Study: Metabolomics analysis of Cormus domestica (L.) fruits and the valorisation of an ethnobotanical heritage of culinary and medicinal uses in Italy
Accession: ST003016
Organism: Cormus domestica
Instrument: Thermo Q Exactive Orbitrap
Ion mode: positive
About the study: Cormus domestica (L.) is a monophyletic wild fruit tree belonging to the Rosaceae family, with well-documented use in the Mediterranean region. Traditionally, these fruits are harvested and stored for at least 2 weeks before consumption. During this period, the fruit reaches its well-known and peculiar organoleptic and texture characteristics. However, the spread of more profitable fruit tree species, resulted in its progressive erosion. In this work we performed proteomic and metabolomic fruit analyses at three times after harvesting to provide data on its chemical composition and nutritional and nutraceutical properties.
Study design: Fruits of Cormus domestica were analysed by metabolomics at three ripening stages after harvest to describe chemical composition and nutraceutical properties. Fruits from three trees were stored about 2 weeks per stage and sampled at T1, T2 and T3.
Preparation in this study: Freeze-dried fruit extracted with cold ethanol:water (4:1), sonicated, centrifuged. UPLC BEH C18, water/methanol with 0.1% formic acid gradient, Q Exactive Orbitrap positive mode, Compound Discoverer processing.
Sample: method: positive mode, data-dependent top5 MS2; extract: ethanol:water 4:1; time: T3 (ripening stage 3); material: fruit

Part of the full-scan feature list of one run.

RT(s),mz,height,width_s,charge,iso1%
447,192.138,1.5e6,3,-,-
447,115.112,1.1e6,4,-,-
447,236.222,1.0e6,4,-,-
447,195.138,6.4e5,23,-,-
447,173.153,6.0e5,3,-,-
447,425.251,6.0e5,6,-,-
448,251.125,2.8e6,4,-,-
448,179.104,2.0e6,4,-,-
448,139.112,1.9e6,7,-,-
448,157.122,1.2e6,5,-,-
448,246.170,5.4e5,3,-,-
449,336.290,9.0e5,13,-,-
449,229.143,7.4e5,6,-,-
450,295.152,2.0e6,5,1,17
450,255.157,1.7e6,7,-,-
450,293.136,1.6e6,4,-,-
450,179.107,8.7e5,3,-,-
450,701.494,3.1e6,4,2,79
450,281.136,1.5e6,5,-,-
450,679.512,1.3e6,3,2,89
450,690.503,1.3e6,4,2,84
450,365.193,1.2e6,8,1,23
450,259.154,6.2e5,3,-,-
450,349.162,5.8e5,10,-,-
451,275.162,1.4e6,5,-,-
451,221.151,1.3e6,5,-,-
451,253.180,1.3e6,6,-,-
451,199.169,1.0e6,5,-,-
451,325.201,6.2e5,7,-,-
451,207.174,5.1e5,7,-,-
452,237.146,3.0e6,3,-,-
452,151.148,9.1e5,3,-,-
452,272.258,8.4e5,8,-,-
452,229.180,8.1e5,3,-,-
452,193.120,6.1e5,4,-,-
453,369.188,5.3e6,8,1,21
453,141.958,3.6e6,40,-,-
453,265.177,3.0e6,6,1,15
454,241.141,2.2e6,5,-,-
454,199.130,1.6e6,7,-,-
454,385.220,1.3e6,5,-,-
454,187.133,9.3e5,6,-,-
454,163.039,2.9e6,4,-,-
454,181.049,2.6e6,4,-,-
454,263.162,2.4e6,5,1,17
454,241.177,8.0e5,8,-,-
454,373.220,5.1e5,6,-,-
456,281.172,4.3e6,8,1,16
456,265.141,1.5e6,4,-,-
456,141.127,9.8e5,8,-,-
456,351.214,7.7e5,7,-,-
456,225.148,6.8e5,5,-,-
457,758.035,3.3e6,5,2,80
457,736.054,1.6e6,3,2,96
457,747.045,1.4e6,3,2,91
457,173.165,1.4e6,3,-,-
457,143.034,9.8e5,6,-,-
457,429.246,5.1e5,13,-,-
458,246.243,1.5e6,4,-,-
458,172.169,1.3e6,4,-,-
458,261.146,1.1e6,4,-,-
458,197.114,8.5e5,3,-,-
458,228.232,7.2e5,3,-,-
458,221.152,6.3e5,10,-,-
459,395.167,1.6e6,4,-,-
459,221.114,6.1e5,5,-,-
460,239.125,1.9e6,5,-,-
460,335.183,1.2e6,23,1,20
460,293.136,1.1e6,4,-,-
460,179.107,8.0e5,6,-,-
461,447.220,1.0e6,3,-,-
462,385.183,6.2e5,3,-,-
462,348.290,6.1e5,4,-,-
462,290.269,5.7e5,3,-,-
462,257.173,5.3e5,5,-,-
463,125.986,4.4e6,66,-,-
463,151.148,4.3e6,3,-,-
463,229.180,3.5e6,3,-,-
463,814.578,2.5e6,5,2,92
463,169.159,1.7e6,3,-,-
463,215.164,1.5e6,4,-,-
463,337.198,1.1e6,7,-,-
463,550.715,1.1e6,5,3,98
463,528.733,9.8e5,5,3,92
463,792.596,8.8e5,4,2,88
463,232.191,8.8e5,3,-,-
463,259.129,7.5e5,5,-,-
463,536.394,5.8e5,3,-,-
463,186.221,1.7e6,4,-,-
463,804.088,6.6e5,3,-,-
463,369.225,6.3e5,5,-,-
463,313.162,5.4e5,4,-,-
464,263.162,2.1e6,4,-,-
464,233.151,1.3e6,4,-,-
464,244.227,1.3e6,3,-,-
464,183.138,7.7e5,6,-,-
464,363.178,6.5e5,11,-,-
465,143.034,8.5e5,9,-,-
465,193.159,6.5e5,5,-,-
465,437.214,6.4e5,10,-,-
